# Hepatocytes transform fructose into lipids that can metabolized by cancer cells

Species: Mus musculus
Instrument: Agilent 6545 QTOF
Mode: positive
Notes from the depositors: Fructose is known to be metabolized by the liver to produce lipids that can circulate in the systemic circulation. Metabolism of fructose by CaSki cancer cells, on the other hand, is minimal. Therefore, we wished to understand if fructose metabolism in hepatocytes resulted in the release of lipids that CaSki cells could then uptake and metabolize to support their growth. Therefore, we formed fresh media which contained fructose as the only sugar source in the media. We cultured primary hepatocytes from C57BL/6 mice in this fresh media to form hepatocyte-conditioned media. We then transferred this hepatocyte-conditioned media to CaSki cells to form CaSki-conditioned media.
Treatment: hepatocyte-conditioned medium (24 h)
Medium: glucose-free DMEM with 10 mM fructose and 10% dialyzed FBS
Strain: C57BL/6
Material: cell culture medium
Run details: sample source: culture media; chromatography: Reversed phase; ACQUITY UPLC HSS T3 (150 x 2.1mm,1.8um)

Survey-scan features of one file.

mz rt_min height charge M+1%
748.5 18.02 3.5e2 - -
338.3 18.04 4.2e2 - -
704.5 18.04 3.7e2 - -
761.6 18.09 2.8e2 - -
304.3 18.10 2.7e2 - -
892.5 18.13 3.1e2 - -
288.9 18.14 4.6e2 - -
716.4 18.14 3.2e2 - -
616.5 18.20 4.6e2 - -
286.9 18.20 2.6e2 - -
760.5 18.24 5.2e2 - -
304.3 18.24 3.0e2 - -
440.4 18.24 3.4e2 - -
848.5 18.25 4.5e2 - -
892.5 18.27 3.1e2 - -
484.4 18.30 4.0e2 - -
748.5 18.30 2.9e2 - -
164.9 18.36 3.2e2 - -
490.4 18.38 5.3e2 - -
936.6 18.38 3.0e2 - -
704.5 18.39 3.2e2 - -
284.3 18.45 3.1e2 - -
892.5 18.46 4.3e2 - -
778.7 18.47 3.1e2 - -
304.3 18.47 3.0e2 - -
716.4 18.57 3.9e2 - -
515.4 18.57 3.8e2 - -
660.5 18.58 5.0e2 - -
216.9 18.58 4.0e2 - -
164.9 18.60 2.9e2 - -
484.4 18.61 3.9e2 - -
788.6 18.61 3.3e2 - -
374.4 18.67 2.6e2 - -
744.5 18.68 2.7e2 - -
559.5 18.69 4.9e2 - -
159.0 18.70 4.1e2 - -
892.5 18.71 3.7e2 - -
304.3 18.72 3.3e2 - -
864.5 18.73 2.8e2 - -
704.5 18.76 3.7e2 - -
748.5 18.76 3.3e2 - -
580.4 18.77 4.9e2 - -
216.9 18.77 4.1e2 - -
537.5 18.77 3.4e2 - -
528.4 18.79 4.0e2 - -
792.6 18.82 3.1e2 - -
944.7 18.83 2.9e2 - -
770.4 18.84 4.0e2 - -
743.4 18.84 3.6e2 - -
607.4 18.86 4.2e2 - -
821.4 18.86 4.0e2 - -
484.4 18.96 4.4e2 - -
672.4 18.98 3.6e2 - -
528.4 19.03 4.0e2 - -
704.5 19.04 3.4e2 - -
615.5 19.04 2.9e2 - -
216.9 19.05 4.9e2 - -
748.5 19.07 3.1e2 - -
660.5 19.08 4.0e2 - -
892.5 19.11 3.9e2 - -
704.5 19.12 3.9e2 - -
159.0 19.14 4.0e2 - -
288.9 19.16 5.0e2 - -
767.6 19.16 2.7e2 - -
864.5 19.17 2.7e2 - -
714.6 19.29 5.7e2 - -
304.3 19.29 3.8e2 - -
779.8 19.30 3.5e2 - -
704.5 19.30 3.0e2 - -
674.6 19.30 3.5e2 - -
722.5 19.30 3.2e2 - -
672.4 19.30 2.7e2 - -
748.5 19.41 3.1e2 - -
716.4 19.45 3.8e2 - -
766.6 19.47 4.2e2 - -
603.5 19.48 5.9e2 - -
589.6 19.48 3.5e2 - -
159.0 19.48 3.0e2 - -
654.7 19.50 5.5e2 - -
704.5 19.53 3.0e2 - -
748.5 19.54 2.8e2 - -
700.4 19.54 2.4e2 - -
304.3 19.61 3.3e2 - -
936.6 19.61 2.8e2 - -
760.5 19.63 4.7e2 - -
766.6 19.64 3.0e2 - -
664.5 19.64 3.4e2 - -
565.6 19.65 4.6e2 - -
484.4 19.67 3.6e2 - -
848.5 19.71 4.1e2 - -
892.5 19.72 3.8e2 - -
722.5 19.73 2.9e2 - -
704.5 19.75 3.6e2 - -
304.3 19.75 3.0e2 - -
936.6 19.76 2.7e2 - -
284.3 19.78 3.3e2 - -
617.5 19.83 4.1e2 - -
686.2 19.88 3.4e2 - -
596.5 19.88 3.3e2 - -
440.4 19.88 2.8e2 - -
620.6 19.91 2.9e2 - -
685.4 19.92 3.6e2 - -
652.7 19.96 3.7e2 - -
716.4 19.98 4.0e2 - -
150.1 20.00 5.1e2 - -
220.2 20.00 3.7e2 - -
664.5 20.00 3.4e2 - -
590.5 20.00 2.8e2 - -
672.4 20.01 3.5e2 - -
484.4 20.02 4.0e2 - -
576.5 20.03 5.3e2 - -
766.6 20.04 3.2e2 - -
264.9 20.10 3.5e2 - -
748.5 20.11 3.1e2 - -
563.4 20.12 3.5e2 - -
685.4 20.13 3.6e2 - -
936.6 20.14 3.2e2 - -
164.9 20.14 2.9e2 - -
216.9 20.25 4.4e2 - -
284.3 20.25 3.3e2 - -
704.5 20.28 4.4e2 - -
304.3 20.30 3.0e2 - -
264.9 20.33 2.7e2 - -
752.6 20.34 4.1e2 - -
484.4 20.36 4.3e2 - -
304.3 20.43 3.1e2 - -
594.6 20.45 5.0e2 - -
694.7 20.46 5.9e2 1 68
748.5 20.50 3.0e2 - -
700.4 20.52 2.5e2 - -
159.0 20.57 3.9e2 - -
687.5 20.60 3.0e2 - -
892.5 20.61 4.2e2 - -
635.5 20.65 3.2e2 - -
752.6 20.66 2.8e2 - -
614.6 20.67 3.6e2 - -
716.4 20.67 3.1e2 - -
802.6 20.71 4.9e2 - -
261.1 20.71 2.4e2 - -
663.5 20.72 3.3e2 - -
792.6 20.73 4.5e2 - -
748.5 20.75 3.7e2 - -
220.9 20.80 4.3e2 - -
785.2 20.81 3.2e2 - -
792.6 20.82 5.9e2 - -
670.6 20.82 4.3e2 - -
644.6 20.87 4.3e2 - -
663.5 20.97 3.4e2 - -
624.6 20.98 4.6e2 - -
703.6 20.99 4.5e2 - -
576.5 20.99 3.9e2 - -
220.9 21.00 4.3e2 - -
597.5 21.00 3.5e2 - -
304.3 21.00 3.0e2 - -
159.0 21.02 2.7e2 - -
936.6 21.03 2.7e2 - -
722.5 21.10 5.2e2 1 61
820.6 21.11 2.7e2 - -
743.5 21.11 2.3e2 - -
706.5 21.12 4.7e2 - -
728.5 21.14 4.9e2 - -
284.3 21.14 2.9e2 - -
304.3 21.14 2.8e2 - -
744.5 21.15 3.7e2 - -
936.6 21.20 3.1e2 - -
728.6 21.24 4.7e2 - -
663.5 21.24 3.6e2 - -
484.4 21.25 3.6e2 - -
766.5 21.25 3.5e2 - -
744.6 21.25 5.1e2 1 64
821.6 21.26 3.3e2 - -
716.4 21.26 2.9e2 - -
440.4 21.30 3.4e2 - -
698.6 21.30 3.2e2 - -
766.7 21.31 4.7e2 - -
768.7 21.31 4.0e2 - -
369.4 21.33 4.4e2 - -
701.5 21.33 3.5e2 - -
220.9 21.34 3.6e2 - -
216.9 21.36 5.1e2 - -
284.3 21.36 3.4e2 - -
765.6 21.39 5.5e2 - -
820.6 21.39 5.3e2 - -
716.4 21.40 3.0e2 - -
642.6 21.44 2.9e2 - -
220.9 21.46 4.1e2 - -
892.5 21.47 3.8e2 - -
936.6 21.49 3.0e2 - -
820.6 21.49 2.8e2 - -
748.5 21.52 3.6e2 - -
752.6 21.52 2.8e2 - -
440.4 21.55 2.7e2 - -
304.3 21.57 3.4e2 - -
936.6 21.62 2.6e2 - -
220.9 21.65 3.4e2 - -
716.4 21.71 4.6e2 - -
936.6 21.78 3.0e2 - -
338.3 21.80 5.5e2 - -
216.9 21.88 4.2e2 - -
304.3 21.88 3.2e2 - -
